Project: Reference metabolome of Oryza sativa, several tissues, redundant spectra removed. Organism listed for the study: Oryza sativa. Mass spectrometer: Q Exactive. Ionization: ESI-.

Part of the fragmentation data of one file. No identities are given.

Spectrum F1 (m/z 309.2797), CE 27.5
309.2797[100]

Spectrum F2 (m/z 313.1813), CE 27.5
59.0138[1]  125.0978[1]  127.1129[1]  155.1073[1]  167.1074[1]  171.1024[1]  183.1021[1]  251.1995[1]  253.0514[2]  295.1971[1]  295.2280[2]  311.2249[1]  313.1812[100]

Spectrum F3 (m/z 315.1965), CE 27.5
269.1896[1]  271.2065[41]  315.1965[100]

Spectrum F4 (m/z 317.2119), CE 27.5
179.1073[1]  273.2222[1]  317.2120[100]

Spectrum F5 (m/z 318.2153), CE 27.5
125.9011[1]  179.1084[1]  262.9889[1]  274.2242[1]  318.2152[100]

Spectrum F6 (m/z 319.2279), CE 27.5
253.1955[1]  275.2023[2]  319.2278[100]

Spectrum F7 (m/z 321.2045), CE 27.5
59.0137[15]  156.0196[1]  239.2015[100]  277.2558[1]  321.2053[47]

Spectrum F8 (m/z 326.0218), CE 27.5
140.0204[4]  184.0101[100]  326.0221[10]

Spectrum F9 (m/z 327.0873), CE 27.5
119.0501[100]  163.0400[49]

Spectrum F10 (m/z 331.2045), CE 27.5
52.9769[80]  57.9898[77]  121.8985[100]

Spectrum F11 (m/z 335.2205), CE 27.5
59.0138[13]  253.2172[100]  335.2205[42]

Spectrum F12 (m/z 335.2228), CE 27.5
273.1872[1]  291.1931[1]  335.2226[100]

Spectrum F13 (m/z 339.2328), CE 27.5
163.1128[100]  339.2329[60]

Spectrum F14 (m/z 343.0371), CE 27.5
59.0138[69]  157.0355[9]  159.0148[6]  201.0255[100]  343.0371[16]

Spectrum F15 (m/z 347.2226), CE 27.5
347.2227[100]

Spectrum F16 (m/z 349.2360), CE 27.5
59.0138[11]  148.1394[1]  267.2328[100]  349.2364[47]

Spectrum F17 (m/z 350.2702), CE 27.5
88.0403[100]  350.2704[54]

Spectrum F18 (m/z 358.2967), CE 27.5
59.0139[100]

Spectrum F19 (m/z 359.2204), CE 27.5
59.0138[22]  277.2173[100]  359.2206[65]

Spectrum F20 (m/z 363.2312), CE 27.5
59.0139[100]  328.9279[49]

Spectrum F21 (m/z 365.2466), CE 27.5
50.0684[40]  59.0139[100]  83.0253[75]  163.9532[62]  167.0412[47]  171.0673[54]  253.2168[75]

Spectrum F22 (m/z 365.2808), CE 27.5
59.0136[100]  70.4894[82]  74.3704[69]  146.4685[94]  201.2011[87]

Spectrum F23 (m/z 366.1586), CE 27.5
59.0138[100]  223.0892[2]

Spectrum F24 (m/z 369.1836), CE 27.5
55.0000[4]  59.0138[28]  80.0153[5]  233.0836[6]  369.1843[100]

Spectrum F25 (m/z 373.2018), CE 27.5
59.0138[100]

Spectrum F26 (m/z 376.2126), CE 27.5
56.5892[47]  59.0137[41]  77.3185[44]  105.8662[57]  153.7086[46]  167.6376[48]  376.2154[100]

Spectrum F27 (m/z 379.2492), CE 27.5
59.0138[100]  379.2487[3]

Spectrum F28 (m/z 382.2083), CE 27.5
130.0505[1]  130.0872[100]  134.0472[1]

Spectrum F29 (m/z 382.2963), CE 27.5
59.0138[100]

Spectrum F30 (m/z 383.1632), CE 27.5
59.0138[100]  261.7210[10]  361.0324[9]  383.1631[60]

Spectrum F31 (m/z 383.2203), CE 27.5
301.2171[100]  383.2203[43]

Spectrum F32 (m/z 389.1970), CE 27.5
59.0138[100]  267.1755[5]  389.1993[2]

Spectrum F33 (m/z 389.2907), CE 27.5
59.0138[100]

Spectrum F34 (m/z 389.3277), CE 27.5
59.0139[100]  307.2272[1]

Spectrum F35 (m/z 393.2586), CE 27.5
59.0138[100]  79.0346[11]  157.0687[11]  188.8702[10]

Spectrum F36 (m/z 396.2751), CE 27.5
56.8583[76]  62.0338[75]  71.2100[81]  75.4403[95]  78.3220[94]  89.4139[87]  90.4011[76]  120.2053[100]  135.8367[83]  247.4766[92]  324.4377[92]

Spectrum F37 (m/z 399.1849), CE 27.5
59.0139[1]  80.9652[100]  399.1851[47]

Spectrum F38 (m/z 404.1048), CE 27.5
61.9883[100]  404.1049[3]

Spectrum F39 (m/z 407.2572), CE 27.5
59.0139[70]  78.9591[100]  211.1934[41]  362.0993[57]

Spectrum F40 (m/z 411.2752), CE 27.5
59.0138[100]

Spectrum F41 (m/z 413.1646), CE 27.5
59.0139[15]  80.9652[100]  331.1918[9]  353.2348[3]  413.1649[73]

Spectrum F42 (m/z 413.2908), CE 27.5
59.0138[100]

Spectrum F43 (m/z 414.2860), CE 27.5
55.9613[67]  83.0614[80]  141.1013[78]  180.9508[100]

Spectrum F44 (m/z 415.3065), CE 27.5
59.0138[100]

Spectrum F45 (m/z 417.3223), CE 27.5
59.0138[100]

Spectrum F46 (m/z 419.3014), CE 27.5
59.0138[100]  255.2329[25]  283.2636[1]

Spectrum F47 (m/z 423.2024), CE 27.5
59.0138[100]  423.2029[7]

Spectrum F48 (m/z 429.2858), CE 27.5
59.0138[100]

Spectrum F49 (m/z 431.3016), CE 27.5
59.0138[100]  61.9883[2]  297.2434[16]

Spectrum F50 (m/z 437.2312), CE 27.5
59.0138[29]  65.9942[11]  140.1496[11]  180.1810[12]  437.2300[100]

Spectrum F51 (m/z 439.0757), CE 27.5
78.9589[18]  96.9600[100]  96.9694[63]
